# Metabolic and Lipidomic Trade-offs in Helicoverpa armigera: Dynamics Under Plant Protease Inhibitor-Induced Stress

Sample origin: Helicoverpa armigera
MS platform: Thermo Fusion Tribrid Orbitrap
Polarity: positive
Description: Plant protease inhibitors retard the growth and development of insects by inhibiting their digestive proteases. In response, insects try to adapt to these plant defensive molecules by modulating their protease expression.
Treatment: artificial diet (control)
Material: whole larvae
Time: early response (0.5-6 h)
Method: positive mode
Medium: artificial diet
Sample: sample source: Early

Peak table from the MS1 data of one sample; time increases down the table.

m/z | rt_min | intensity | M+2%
808.578 | 8.50 | 4.3e4 | -
692.511 | 8.50 | 3.9e4 | -
669.546 | 8.53 | 7.5e5 | -
681.537 | 8.53 | 5.9e5 | -
663.527 | 8.53 | 3.3e5 | -
838.552 | 8.53 | 2.8e5 | -
633.505 | 8.53 | 2.7e5 | -
506.451 | 8.53 | 2.3e5 | -
758.530 | 8.53 | 2.1e5 | -
834.581 | 8.53 | 1.6e5 | -
311.183 | 8.53 | 1.1e5 | -
714.547 | 8.53 | 1.0e5 | -
647.496 | 8.53 | 9.5e4 | 89
988.703 | 8.53 | 8.5e4 | -
337.272 | 8.53 | 6.0e4 | -
748.509 | 8.53 | 4.7e4 | -
484.502 | 8.53 | 4.0e4 | -
649.657 | 8.56 | 6.6e4 | -
775.527 | 8.56 | 4.6e4 | -
531.402 | 8.56 | 4.2e4 | -
360.321 | 8.59 | 9.3e5 | -
697.654 | 8.59 | 3.3e5 | -
714.503 | 8.59 | 1.7e5 | -
321.313 | 8.59 | 1.5e5 | -
586.537 | 8.59 | 6.4e4 | -
664.511 | 8.62 | 6.5e5 | -
669.466 | 8.62 | 6.2e5 | -
955.564 | 8.62 | 3.0e5 | 28
729.535 | 8.62 | 2.6e5 | 13
730.498 | 8.62 | 2.2e5 | -
756.549 | 8.62 | 1.4e5 | -
766.703 | 8.62 | 1.0e5 | -
751.517 | 8.62 | 9.5e4 | -
962.667 | 8.62 | 6.8e4 | -
899.542 | 8.62 | 5.9e4 | -
928.534 | 8.62 | 5.3e4 | -
322.308 | 8.62 | 4.1e4 | -
689.542 | 8.65 | 5.3e5 | 13
429.370 | 8.65 | 2.2e5 | -
766.461 | 8.65 | 1.8e5 | -
395.365 | 8.65 | 1.3e5 | -
961.645 | 8.65 | 1.3e5 | -
774.523 | 8.65 | 8.0e4 | -
585.589 | 8.65 | 7.4e4 | -
811.543 | 8.65 | 3.8e4 | -
599.878 | 8.65 | 3.8e4 | -
635.496 | 8.68 | 6.6e5 | -
657.478 | 8.68 | 8.1e4 | -
715.506 | 8.68 | 7.9e4 | -
580.430 | 8.68 | 6.5e4 | -
379.257 | 8.68 | 5.0e4 | -
681.479 | 8.68 | 5.0e4 | -
393.370 | 8.68 | 5.0e4 | -
874.539 | 8.71 | 5.4e5 | 16
651.516 | 8.71 | 1.2e5 | -
768.507 | 8.71 | 1.2e5 | -
879.494 | 8.71 | 8.5e4 | -
857.513 | 8.71 | 7.4e4 | -
767.516 | 8.71 | 6.8e4 | -
778.495 | 8.71 | 6.5e4 | -
510.485 | 8.71 | 6.4e4 | -
702.209 | 8.71 | 5.7e4 | -
683.544 | 8.71 | 5.6e4 | -
508.454 | 8.71 | 5.2e4 | -
789.529 | 8.71 | 4.5e4 | -
756.513 | 8.74 | 7.1e5 | -
647.508 | 8.74 | 3.3e5 | -
767.464 | 8.74 | 9.1e4 | -
683.493 | 8.74 | 8.5e4 | -
582.469 | 8.74 | 7.3e4 | -
723.489 | 8.74 | 6.2e4 | -
431.161 | 8.74 | 4.3e4 | -
901.476 | 8.74 | 4.3e4 | -
587.425 | 8.74 | 4.2e4 | -
788.443 | 8.74 | 4.2e4 | -
661.511 | 8.77 | 5.8e5 | -
441.295 | 8.77 | 2.9e5 | -
745.502 | 8.77 | 6.5e4 | -
970.692 | 8.77 | 5.6e4 | -
888.528 | 8.77 | 5.1e4 | -
643.402 | 8.77 | 4.3e4 | -
614.533 | 8.77 | 4.2e4 | -
890.545 | 8.77 | 4.2e4 | -
595.430 | 8.77 | 3.7e4 | -
419.313 | 8.81 | 4.2e5 | -
806.491 | 8.81 | 5.6e4 | -
740.518 | 8.84 | 5.9e5 | 11
574.374 | 8.84 | 5.6e5 | -
685.511 | 8.84 | 4.4e5 | -
405.272 | 8.84 | 1.8e5 | -
591.400 | 8.84 | 9.4e4 | -
707.493 | 8.84 | 8.6e4 | -
596.449 | 8.84 | 7.9e4 | -
464.428 | 8.84 | 5.3e4 | -
553.480 | 8.84 | 5.1e4 | -
723.992 | 8.84 | 4.4e4 | -
601.311 | 8.84 | 4.4e4 | -
579.329 | 8.84 | 4.3e4 | -
732.542 | 8.84 | 4.1e4 | -
297.277 | 8.87 | 2.2e5 | -
